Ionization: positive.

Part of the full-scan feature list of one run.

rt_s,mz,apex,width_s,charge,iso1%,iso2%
389,176.978,5.1e0,5,-,-,-
390,102.093,2.1e1,15,-,-,-
390,110.021,1.6e1,10,-,-,-
390,111.983,1.4e1,4,-,-,-
390,128.954,4.0e1,11,-,-,-
390,158.008,1.4e1,4,-,-,-
391,139.986,1.3e1,5,-,-,-
391,126.965,9.1e0,10,-,-,-
392,112.518,7.1e0,3,-,-,-
393,117.963,8.1e0,5,-,-,-
393,115.967,1.7e1,7,-,-,-
394,391.273,4.1e0,4,-,-,-
395,102.094,2.6e1,14,-,-,-
395,185.987,1.7e1,4,-,-,-
395,139.968,1.2e1,4,-,-,-
395,101.511,3.0e0,4,-,-,-
396,158.003,1.3e1,5,-,-,-
396,102.011,5.1e0,3,-,-,-
397,110.019,2.0e1,9,-,-,-
397,111.523,8.1e0,11,-,-,-
398,141.002,8.1e0,4,-,-,-
398,140.966,5.5e0,3,-,-,-
398,131.975,5.1e0,5,-,-,-
399,116.970,3.0e0,5,-,-,-
399,128.957,3.4e1,5,-,-,-
399,171.999,8.1e0,3,-,-,-
400,112.959,1.0e1,5,-,-,-
400,142.994,4.1e0,6,-,-,-
400,166.995,4.1e0,3,-,-,-
400,102.014,4.6e0,10,-,-,-
401,124.965,5.1e0,4,-,-,-
401,185.989,1.6e1,3,-,-,-
402,114.975,8.4e0,4,-,-,-
402,100.012,8.1e0,4,-,-,-
402,165.989,3.0e0,7,-,-,-
403,111.985,1.5e1,9,-,-,-
403,117.964,8.1e0,4,-,-,-
403,102.130,3.7e0,5,-,-,-
404,142.964,1.2e1,13,-,-,-
404,112.018,2.8e1,44,-,-,-
404,391.295,6.6e0,4,-,-,-
405,186.966,3.0e1,3,-,-,-
405,130.010,7.1e0,6,-,-,-
406,111.519,8.1e0,5,-,-,-
406,101.070,4.1e0,2,-,-,-
407,128.955,4.1e1,8,-,-,-
407,112.962,1.2e1,5,-,-,-
408,100.511,1.5e1,8,-,-,-
409,110.021,2.5e1,7,-,-,-
410,185.984,1.7e1,5,-,-,-
410,169.983,1.5e1,4,-,-,-
410,186.960,3.2e1,6,-,-,-
410,171.998,9.1e0,3,-,-,-
410,149.953,7.1e0,4,-,-,-
411,131.978,5.1e0,7,-,-,-
412,111.522,6.1e0,5,-,-,-
412,115.965,1.1e1,8,-,-,-
413,201.011,2.5e1,13,-,-,-
413,139.993,1.3e1,5,-,-,-
414,236.942,6.1e0,2,-,-,-
414,111.985,1.7e1,6,-,-,-
414,151.955,5.1e0,6,-,-,-
415,128.954,3.8e1,3,-,-,-
416,110.527,3.0e0,5,-,-,-
417,200.008,5.1e0,5,-,-,-
417,155.002,3.8e1,25,-,-,-
417,112.020,3.2e1,9,-,-,-
419,558.150,3.0e0,2,-,-,-
419,273.175,4.1e0,6,-,-,-
419,101.010,3.0e0,5,-,-,-
420,497.145,1.4e1,4,-,-,-
420,491.134,3.0e0,3,-,-,-
421,111.984,2.0e1,6,-,-,-
421,128.953,4.1e1,3,-,-,-
423,139.971,1.2e1,4,-,-,-
423,172.002,1.1e1,4,-,-,-
423,158.008,1.2e1,5,-,-,-
423,116.981,4.1e0,4,-,-,-
424,130.969,4.2e1,8,-,-,-
424,201.011,2.3e1,6,-,-,-
426,145.937,9.1e0,4,-,-,-
426,107.068,3.0e0,5,-,-,-
426,898.305,4.1e0,2,-,-,-
427,186.959,2.8e1,6,-,-,-
427,102.095,3.3e1,9,-,-,-
427,133.104,8.1e0,3,-,-,-
427,117.936,5.1e0,2,-,-,-
428,711.371,4.3e1,3,-,-,-
428,182.990,2.4e1,7,-,-,-
428,111.524,8.1e0,5,-,-,-
429,528.160,2.0e1,4,-,-,-
429,159.116,9.3e0,7,-,-,-
429,138.991,5.1e0,3,-,-,-
430,155.001,3.7e1,24,-,-,-
430,111.981,1.9e1,3,-,-,-
430,135.123,9.2e0,3,-,-,-
432,147.961,3.0e0,6,-,-,-
432,128.955,3.8e1,8,-,-,-
432,184.988,7.1e0,4,-,-,-
432,100.012,6.1e0,3,-,-,-
432,144.988,5.1e0,3,-,-,-
433,130.973,3.9e1,4,-,-,-
433,114.972,1.1e1,3,-,-,-
434,100.511,1.5e1,27,-,-,-
434,137.985,5.1e0,4,-,-,-
434,301.103,3.3e0,2,-,-,-
434,102.130,3.0e0,4,-,-,-
435,114.967,8.1e0,4,-,-,-
435,467.291,6.1e0,2,-,-,-
435,140.999,5.1e0,5,-,-,-
435,185.990,1.5e1,5,-,-,-
436,112.022,3.2e1,5,-,-,-
436,110.517,5.1e0,4,-,-,-
437,127.975,4.1e0,3,-,-,-
438,102.092,2.3e1,11,-,-,-
438,159.970,1.0e1,7,-,-,-
438,113.013,4.1e0,7,-,-,-
439,112.521,7.1e0,6,-,-,-
440,529.165,4.1e0,3,-,-,-
441,155.005,3.3e1,3,-,-,-
441,165.989,7.7e0,7,-,-,-
441,111.986,1.8e1,12,-,-,-
441,246.865,4.1e0,4,-,-,-
442,124.958,5.1e0,3,-,-,-
442,153.958,3.0e0,3,-,-,-
442,102.097,2.1e1,4,-,-,-
442,147.974,4.1e0,4,-,-,-
443,183.985,5.1e0,5,-,-,-
443,159.975,1.0e1,5,-,-,-
444,102.034,6.1e0,4,-,-,-
445,186.960,3.4e1,10,-,-,-
445,111.523,1.2e1,10,-,-,-
445,100.014,9.8e0,5,-,-,-
446,117.962,9.1e0,3,-,-,-
446,147.971,5.1e0,3,-,-,-
446,130.968,4.4e1,8,-,-,-
447,112.020,3.0e1,17,-,-,-
447,110.519,6.1e0,4,-,-,-
447,128.954,4.2e1,9,-,-,-
449,149.958,8.1e0,5,-,-,-
450,201.008,2.5e1,5,-,-,-
450,165.132,2.3e1,3,-,-,-
450,1705.064,4.1e0,5,-,-,-
451,154.999,3.0e1,6,-,-,-
451,185.993,1.1e1,7,-,-,-
452,141.004,6.1e0,3,-,-,-
453,714.392,4.4e1,4,-,-,-
453,266.067,3.7e1,5,-,-,-
453,149.135,3.1e1,5,-,-,-
453,121.104,5.4e0,3,-,-,-
453,296.243,1.9e1,4,-,-,-
454,213.151,1.9e1,4,-,-,-
454,143.045,6.1e0,3,-,-,-
454,149.027,4.1e0,4,-,-,-
454,101.067,4.1e0,4,-,-,-
455,165.132,1.7e1,5,-,-,-
455,147.123,1.6e1,4,-,-,-
455,142.964,1.2e1,6,-,-,-
455,278.216,8.1e0,4,-,-,-
456,155.004,3.3e1,17,-,-,-
456,128.952,3.1e1,2,1,16,-
456,241.883,1.1e1,4,-,-,-
456,130.971,4.2e1,23,-,-,-
457,102.094,2.0e1,11,-,-,-
457,139.986,1.4e1,5,-,-,-
457,111.985,1.2e1,6,-,-,-
457,101.507,5.1e0,4,-,-,-
457,113.019,5.1e0,8,-,-,-
457,100.512,1.0e1,4,-,-,-
457,135.112,9.1e0,3,-,-,-
457,147.114,5.1e0,4,-,-,-
458,139.965,1.3e1,3,-,-,-
458,169.983,1.2e1,3,-,-,-
458,1462.237,4.1e0,3,-,-,-
459,598.315,3.5e1,5,-,-,-
459,266.062,1.7e1,4,-,-,-
459,137.139,1.5e1,3,-,-,-
459,271.087,3.5e1,3,-,-,-
459,141.093,4.1e0,4,-,-,-
459,790.073,3.0e0,3,-,-,-
460,186.963,3.1e1,10,-,-,-
460,111.520,7.1e0,7,-,-,-
461,126.972,7.1e0,6,-,-,-
462,119.089,1.8e1,6,-,-,-
462,101.009,4.1e0,5,-,-,-
462,114.967,9.9e0,3,-,-,-
463,115.969,1.6e1,5,-,-,-
463,258.886,7.1e0,4,-,-,-
464,279.095,3.3e1,3,-,-,-
464,111.982,1.7e1,6,-,-,-
464,137.133,8.8e0,5,-,-,-
464,125.973,6.1e0,4,-,-,-
464,100.012,5.1e0,4,-,-,-
464,269.090,3.0e1,5,-,-,-
464,111.526,1.3e1,7,-,-,-
465,107.072,8.5e0,3,-,-,-
465,139.960,5.7e0,3,-,-,-
465,149.961,5.1e0,3,-,-,-
466,155.000,3.6e1,5,-,-,-
466,187.974,4.1e0,5,-,-,-
